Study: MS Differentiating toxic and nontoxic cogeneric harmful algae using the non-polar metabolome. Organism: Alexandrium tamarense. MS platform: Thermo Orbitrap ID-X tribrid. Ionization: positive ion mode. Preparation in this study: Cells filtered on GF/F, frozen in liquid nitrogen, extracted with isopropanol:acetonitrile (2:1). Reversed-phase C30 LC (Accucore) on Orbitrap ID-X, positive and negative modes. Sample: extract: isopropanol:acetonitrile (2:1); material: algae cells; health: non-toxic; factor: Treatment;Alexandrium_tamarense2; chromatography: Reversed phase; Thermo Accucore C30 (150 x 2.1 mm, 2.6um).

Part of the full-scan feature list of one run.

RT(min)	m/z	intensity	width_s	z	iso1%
6.75	664.588	1.7e6	3	1	46
6.75	680.703	1.6e6	4	1	57
6.75	1787.418	1.0e6	3	1	108
6.75	1047.818	8.2e5	4	1	67
6.75	1289.864	7.8e5	3	-	-
6.75	909.551	6.2e5	3	-	-
6.76	892.724	5.2e6	4	1	64
6.76	812.698	4.9e6	4	1	62
6.76	950.802	3.8e6	4	1	67
6.76	962.802	3.1e6	4	1	72
6.76	976.818	2.1e6	4	1	77
6.76	1778.359	1.1e6	4	1	53
6.76	820.703	7.0e5	6	1	72
6.76	1382.929	3.9e6	4	1	62
6.76	910.693	2.0e6	2	-	-
6.76	805.675	8.9e5	10	1	32
6.76	1020.738	8.7e5	3	1	68
6.76	1150.885	8.7e5	4	1	83
6.76	1018.807	8.5e5	3	-	-
6.76	828.672	7.0e5	10	-	-
6.77	887.616	2.5e6	3	1	54
6.77	880.724	1.6e6	3	1	82
6.77	1004.791	1.1e6	3	-	-
6.77	938.723	7.4e5	2	-	-
6.77	778.656	6.1e5	4	1	58
6.78	966.755	4.7e6	4	1	61
6.78	870.661	3.4e6	4	1	67
6.78	906.740	2.2e6	4	1	75
6.78	820.645	1.2e6	3	-	-
6.78	924.729	9.9e5	12	1	67
6.78	719.559	8.8e5	3	-	-
6.78	951.784	8.7e5	6	-	-
6.78	1797.304	8.6e5	2	1	124
6.78	960.729	7.7e5	3	1	63
6.79	992.770	3.3e6	3	1	79
6.79	936.689	3.0e6	3	1	24
6.79	856.703	2.8e6	4	1	64
6.79	900.729	2.4e6	4	1	63
6.79	804.672	1.8e6	8	-	-
6.79	959.687	1.6e6	4	1	70
6.79	988.739	1.2e6	3	1	90
6.79	913.632	1.2e6	4	1	89
6.79	844.645	1.0e6	4	1	43
6.79	934.740	9.2e5	3	-	-
6.79	173.449	7.5e5	12	-	-
6.79	975.784	7.4e5	5	-	-
6.80	937.631	4.6e6	4	1	64
6.80	988.818	4.3e6	3	1	62
6.80	896.677	3.1e6	3	1	70
6.80	974.744	1.4e6	7	1	84
6.80	766.656	1.3e6	4	1	35
6.80	1847.319	1.2e6	2	1	123
6.80	1282.898	1.1e6	3	1	83
6.80	740.640	9.2e5	3	-	-
6.80	1823.319	8.1e5	3	1	108
6.80	647.459	7.7e5	4	-	-
6.80	688.588	6.7e5	3	-	-
6.80	764.575	6.6e5	4	1	54
6.81	914.745	3.6e6	2	-	-
6.81	915.748	3.5e6	3	1	38
6.81	1014.833	2.2e6	3	1	79
6.81	950.781	1.6e6	5	-	-
6.81	1028.849	1.5e6	3	1	64
6.81	926.745	1.5e6	6	1	87
6.81	1192.933	1.4e6	3	1	69
6.81	1254.866	1.2e6	2	1	48
6.81	885.658	9.8e5	4	1	49
6.81	1309.916	8.1e5	9	-	-
6.81	750.559	7.7e5	19	-	-
6.81	926.781	7.2e5	4	1	66
6.81	1232.964	7.2e5	3	-	-
6.81	910.739	7.2e5	4	-	-
6.81	1014.812	6.8e5	9	-	-
6.82	950.744	4.7e6	6	1	82
6.82	856.703	2.6e6	8	1	69
6.82	956.734	2.4e6	9	1	75
6.82	1149.758	1.6e6	3	1	79
6.82	976.796	1.6e6	7	1	52
6.82	1000.796	1.4e6	8	1	63
6.82	822.719	1.2e6	3	1	37
6.82	808.645	1.2e6	3	1	58
6.82	976.760	1.0e6	5	1	88
6.82	762.625	9.7e5	4	-	-
6.82	792.606	7.8e5	6	1	63
6.82	1561.138	6.1e5	2	1	77
6.83	1170.818	3.1e6	3	1	75
6.83	1064.849	1.7e6	5	1	74
6.83	917.579	1.5e6	3	1	45
6.83	1078.864	1.3e6	3	1	66
6.83	960.756	1.0e6	3	-	-
6.83	1008.765	9.7e5	4	1	79
6.83	848.734	9.1e5	4	1	86
6.83	1214.894	7.3e5	4	1	102
6.84	994.771	3.6e6	4	1	65
6.84	764.640	3.3e6	4	1	51
6.84	1216.066	3.0e6	3	1	79
6.84	619.527	2.8e6	3	1	44
6.84	1211.110	2.2e6	3	1	76
6.84	668.583	1.5e6	3	1	53
6.84	738.625	1.2e6	4	-	-
6.84	580.538	1.0e6	2	-	-
6.84	1006.807	9.8e5	4	1	90
6.84	808.703	9.6e5	5	-	-
6.84	860.733	7.6e5	5	-	-
6.84	848.698	6.9e5	7	1	58
6.84	642.567	6.2e5	3	-	-
6.85	911.674	2.3e6	4	1	56
6.85	640.588	1.8e6	4	1	51
6.85	832.703	1.6e6	7	-	-
6.85	579.535	1.6e6	3	-	-
6.85	624.677	1.5e6	3	1	41
6.85	858.718	1.4e6	2	-	-
6.85	904.760	1.3e6	4	1	47
6.85	638.692	1.1e6	3	-	-
6.85	796.645	8.1e5	3	1	53
6.85	624.593	7.8e5	2	-	-
6.85	732.614	6.7e5	5	-	-
6.85	1024.854	6.1e5	3	-	-
6.86	980.278	5.0e6	3	1	83
6.86	1000.760	3.5e6	6	1	75
6.86	889.632	3.1e6	3	1	69
6.86	912.708	3.1e6	2	1	81
6.86	834.682	2.6e6	3	1	54
6.86	954.776	2.6e6	3	1	55
6.86	537.572	2.6e6	3	1	44
6.86	1070.787	1.4e6	4	1	92
6.86	860.698	1.2e6	3	1	69
6.86	1026.776	1.1e6	6	-	-
6.86	940.739	1.1e6	3	1	67
6.86	910.749	9.8e5	6	-	-
6.86	1752.321	7.3e5	3	1	58
6.86	708.614	7.2e5	2	-	-
6.86	1025.857	7.0e5	3	-	-
6.86	930.776	6.4e5	7	-	-
6.86	1054.828	6.3e5	7	-	-
6.86	770.687	6.3e5	3	-	-
6.87	872.677	3.2e6	4	1	60
6.87	870.740	2.8e6	3	1	55
6.87	960.765	1.9e6	6	-	-
6.87	846.661	1.7e6	5	1	51
6.87	796.703	1.1e6	2	1	47
6.87	1127.740	7.9e5	4	1	76
6.87	1196.834	6.3e5	3	1	64
6.88	990.755	1.4e6	4	1	90
6.88	1801.335	1.3e6	2	1	153
6.88	758.630	8.6e5	7	-	-
6.88	940.709	6.4e5	5	-	-
6.88	1148.800	2.1e6	4	1	67
6.88	1146.817	1.3e6	3	1	81
6.88	1851.350	1.3e6	3	1	157
6.88	656.583	1.1e6	4	1	37
6.88	1308.913	8.7e5	4	-	-
6.88	1027.779	7.5e5	7	-	-
6.88	572.561	6.5e5	4	-	-
6.88	977.742	6.1e5	3	-	-
6.89	570.546	3.9e6	3	1	32
6.89	553.519	2.7e6	4	1	56
6.89	850.713	2.5e6	4	1	81
6.89	961.768	1.5e6	6	-	-
6.89	876.729	1.3e6	4	1	68
6.89	962.706	1.3e6	3	-	-
6.89	690.603	9.9e5	3	1	44
6.89	946.692	8.9e5	3	1	86
6.89	830.666	6.6e5	4	-	-
6.90	939.647	5.0e6	4	1	68
6.90	916.739	4.7e6	3	1	62
6.90	830.687	4.3e6	7	1	60
6.90	640.624	2.8e6	4	1	47
6.90	820.646	2.5e6	3	1	57
6.90	837.601	2.2e6	4	1	44
6.90	861.680	1.8e6	4	-	-
6.90	1096.802	1.7e6	3	1	53
6.90	952.796	1.3e6	4	1	85
6.90	1178.865	1.3e6	4	1	68
6.90	173.448	1.1e6	13	-	-
6.90	1750.306	1.1e6	2	1	70
6.90	1381.928	1.0e6	3	1	91
6.90	902.745	1.0e6	7	1	79
6.90	812.655	9.7e5	4	1	77
6.90	886.713	9.3e5	7	1	80
6.90	654.640	9.2e5	4	1	58
6.90	694.598	8.6e5	2	-	-
6.90	826.713	7.9e5	3	-	-
6.90	887.673	6.6e5	3	1	51
6.90	873.738	6.1e5	3	-	-
6.91	1010.781	1.7e6	7	1	69
6.91	900.765	1.0e6	4	1	49
6.91	928.739	7.7e5	5	1	47
6.91	966.812	6.9e5	5	1	73
6.92	986.772	1.4e6	5	-	-
6.92	953.763	8.5e5	10	-	-
6.92	1166.865	7.5e5	3	-	-
6.92	792.672	6.7e5	3	-	-
6.93	908.734	3.0e6	18	1	66
6.93	1002.812	2.4e6	6	1	81
6.93	1016.828	1.2e6	7	1	67
6.93	890.687	1.2e6	4	1	68
6.93	1014.755	1.0e6	3	1	79
6.93	989.721	8.6e5	6	-	-
6.94	834.718	4.0e6	2	1	51
6.94	937.689	2.9e6	3	1	63
6.94	331.284	1.4e6	5	-	-
6.94	835.642	1.1e6	4	1	57
6.94	861.737	1.1e6	6	-	-
6.94	971.786	1.0e6	3	-	-
6.94	313.274	6.9e5	6	-	-
6.94	869.558	6.5e5	4	1	58
6.95	744.593	3.7e6	3	1	51
6.95	1178.917	3.1e6	4	1	83
6.95	901.584	2.5e6	4	1	55
6.95	980.770	2.5e6	4	1	74
6.95	970.785	2.2e6	2	1	83
6.95	780.629	1.8e6	8	1	63
6.95	915.647	1.5e6	3	1	68
6.95	1192.881	1.2e6	4	1	77
6.95	886.744	1.1e6	12	-	-
6.96	898.692	3.2e6	3	1	71
6.96	957.774	2.5e6	3	-	-
6.96	889.702	2.1e6	3	-	-
6.96	994.786	1.8e6	4	1	65
6.96	768.671	1.1e6	3	1	34
6.96	839.674	1.0e6	4	1	53
6.96	806.687	9.5e5	11	-	-
6.96	1078.901	7.7e5	3	1	105
6.97	1030.786	5.3e6	3	1	70
6.97	872.677	3.1e6	4	1	44
6.97	982.750	3.0e6	6	1	66
6.97	941.663	2.7e6	6	1	85
6.97	1044.802	2.6e6	3	1	88
6.97	965.663	2.6e6	4	1	90
6.97	989.742	1.3e6	4	-	-
6.97	810.719	1.0e6	4	1	54
6.97	914.724	9.5e5	4	-	-
6.97	794.687	8.8e5	5	1	61
6.97	863.692	8.1e5	3	-	-
6.97	972.707	7.7e5	3	1	81
6.98	1020.802	4.9e6	3	1	69
6.98	946.771	2.0e6	4	1	39
6.98	964.739	1.9e6	4	1	82
6.98	1081.308	1.4e6	3	1	81
6.98	1016.849	1.1e6	3	1	68
6.98	976.817	1.0e6	3	1	43
6.98	631.564	9.7e5	6	1	54
6.98	1029.831	9.1e5	8	-	-
6.98	890.724	7.7e5	3	1	58
6.98	856.682	7.5e5	3	1	81
6.98	1052.828	7.0e5	8	1	75
6.99	810.661	1.5e6	6	1	69
6.99	948.786	1.3e6	3	1	66
6.99	923.764	7.3e5	3	-	-
6.99	746.630	7.0e5	5	1	63
6.99	918.755	4.7e6	4	1	59
6.99	839.616	3.3e6	3	1	72
6.99	822.661	2.3e6	4	1	59
6.99	1218.948	1.5e6	3	1	85
6.99	652.624	1.4e6	3	1	38
6.99	917.579	1.3e6	4	1	64
6.99	1778.337	6.1e5	3	1	48
7.00	902.781	1.6e6	7	1	75
7.00	952.761	1.1e6	7	-	-
7.00	889.689	8.3e5	7	-	-
7.00	930.755	7.8e5	3	-	-
7.01	1068.820	2.0e6	4	1	83
7.01	992.791	1.9e6	3	1	75
7.01	963.705	1.9e6	4	1	61
7.01	1042.805	1.5e6	4	1	62
7.01	837.658	1.5e6	7	1	58
7.01	892.703	1.4e6	4	1	69
7.01	1028.828	1.1e6	7	-	-
7.01	682.598	8.8e5	3	1	57
7.01	915.706	7.1e5	6	-	-
7.02	910.750	4.4e6	7	1	76
7.02	904.760	1.5e6	4	1	70
7.02	1573.967	1.3e6	3	1	89
7.02	846.661	1.1e6	4	-	-
7.02	740.619	1.0e6	6	1	53
7.02	878.781	9.8e5	4	1	53
7.02	734.630	9.3e5	4	1	52
7.03	929.615	3.4e6	4	1	65
7.03	808.703	2.5e6	4	1	59
7.03	917.663	2.1e6	3	1	66
7.03	695.561	1.7e6	4	1	44
7.03	940.739	1.6e6	3	-	-
7.03	928.797	1.4e6	12	1	67
7.03	928.739	1.2e6	3	1	81
7.03	1022.808	1.2e6	3	-	-
7.03	942.755	1.1e6	4	1	75
7.03	916.797	9.6e5	6	1	73
7.04	970.786	4.2e6	4	1	76
7.04	996.802	3.7e6	3	1	70
7.04	915.718	2.9e6	4	-	-
7.04	954.776	2.0e6	4	1	65
7.04	892.651	1.3e6	5	-	-
7.04	832.682	1.3e6	3	1	55
7.04	1077.758	1.2e6	3	1	61
7.04	980.828	8.6e5	2	1	63
7.04	768.650	7.5e5	4	1	38
7.04	853.732	6.3e5	5	-	-
7.05	990.755	2.8e6	4	-	-
7.05	898.692	2.7e6	4	-	-
7.05	1056.802	2.1e6	3	1	93
7.05	784.645	2.1e6	4	1	53
7.05	1070.818	1.4e6	4	1	88
7.05	1158.818	1.2e6	3	1	64
7.05	991.679	1.1e6	3	1	58
7.05	955.816	1.1e6	7	-	-
7.05	1004.828	8.7e5	7	1	89
7.05	953.800	7.3e5	5	-	-
7.05	712.737	6.7e5	2	-	-
7.06	989.734	4.6e6	3	-	-
7.06	882.698	3.8e6	3	1	53
7.06	697.718	2.5e6	3	1	63
7.06	918.718	1.6e6	4	1	70
7.06	1606.154	1.1e6	4	1	127
7.06	978.812	9.0e5	4	1	72
7.06	837.737	7.9e5	6	-	-
7.06	988.796	7.2e5	6	1	94
7.06	980.791	6.8e5	3	1	44
7.07	967.679	3.4e6	4	1	67
7.07	861.737	1.5e6	3	-	-
7.07	863.687	1.2e6	4	1	72
7.07	711.734	8.2e5	4	-	-
7.07	992.762	7.7e5	3	-	-
7.07	784.703	7.1e5	4	1	46
7.07	756.672	6.6e5	6	1	77
7.07	1124.834	6.5e5	4	-	-
7.08	906.755	4.5e6	4	1	80
7.08	742.635	3.7e6	4	1	48
7.08	1056.821	3.6e6	3	1	73
7.08	920.770	2.3e6	8	1	64
7.08	954.812	1.3e6	14	-	-
7.08	1030.805	1.1e6	4	1	66
7.08	772.645	8.4e5	4	1	54
7.08	1101.828	6.9e5	4	-	-
7.08	968.828	6.5e5	7	1	71
7.08	1399.064	6.2e5	7	1	87
7.09	1050.785	4.2e6	3	1	66
7.09	841.632	1.6e6	3	1	52
7.09	810.719	1.6e6	4	1	46
7.09	888.765	1.4e6	4	-	-
7.09	1250.881	1.0e6	3	1	77
7.09	815.675	9.0e5	4	-	-
7.09	1125.837	7.4e5	3	-	-
7.10	716.619	2.9e6	3	1	54
7.10	862.713	2.2e6	3	1	62
7.10	1155.327	1.5e6	3	1	68
7.10	932.792	1.4e6	4	1	60
7.10	958.807	1.4e6	3	1	74
7.10	939.784	1.3e6	4	1	34
7.10	1506.122	9.3e5	4	1	124
7.10	946.807	9.1e5	3	1	63
7.10	972.823	8.3e5	4	1	57
7.10	904.797	6.5e5	3	-	-
7.10	894.719	6.5e5	2	-	-
7.10	760.645	2.0e6	4	1	59
7.10	960.765	1.0e6	8	1	73
7.10	964.797	6.4e5	3	1	48
7.11	966.755	3.6e6	4	1	83
7.11	893.663	3.0e6	3	1	49
7.11	916.739	2.1e6	4	-	-
7.11	863.674	1.9e6	9	1	51
7.11	1010.781	1.8e6	4	-	-
7.11	810.637	1.4e6	3	1	36
7.11	1442.091	6.7e5	2	-	-
7.12	878.745	2.2e6	4	1	82
7.12	696.614	1.9e6	4	1	47
7.12	929.615	1.6e6	4	1	86
7.12	1859.410	1.2e6	3	1	99
7.12	794.666	1.1e6	3	1	56
7.12	994.786	9.9e5	4	-	-
7.12	607.566	7.3e5	3	-	-
7.12	1809.392	7.2e5	4	1	116
7.12	648.562	7.0e5	2	-	-
7.13	642.603	3.9e6	3	1	35
7.13	993.694	3.2e6	4	1	65
7.13	904.760	2.5e6	3	1	55
7.13	950.723	2.2e6	4	1	61
7.13	995.789	1.0e6	3	-	-
7.13	668.619	9.6e5	3	-	-
7.13	1909.429	9.3e5	2	1	120
7.13	1000.739	8.0e5	3	1	93
7.13	647.559	7.2e5	4	-	-
7.14	1016.770	2.6e6	3	1	68
7.14	854.745	1.7e6	4	1	65
7.14	1015.749	1.3e6	4	-	-
7.14	1022.802	1.0e6	3	1	60
7.14	841.690	6.4e5	10	-	-
7.15	1070.836	1.8e6	4	1	78
7.15	1032.880	1.2e6	4	1	67
7.15	1299.032	7.6e5	4	1	70
7.15	1342.082	6.8e5	4	-	-
7.15	1807.380	6.4e5	4	1	131
7.16	936.765	4.7e6	6	1	60
7.16	1096.852	4.5e6	4	1	68
7.16	948.786	3.4e6	4	1	65
7.16	684.614	2.6e6	4	1	44
7.16	1018.864	2.4e6	3	1	53
7.16	834.719	2.3e6	9	1	72
7.16	824.677	2.1e6	4	1	47
7.16	748.645	1.4e6	4	1	32
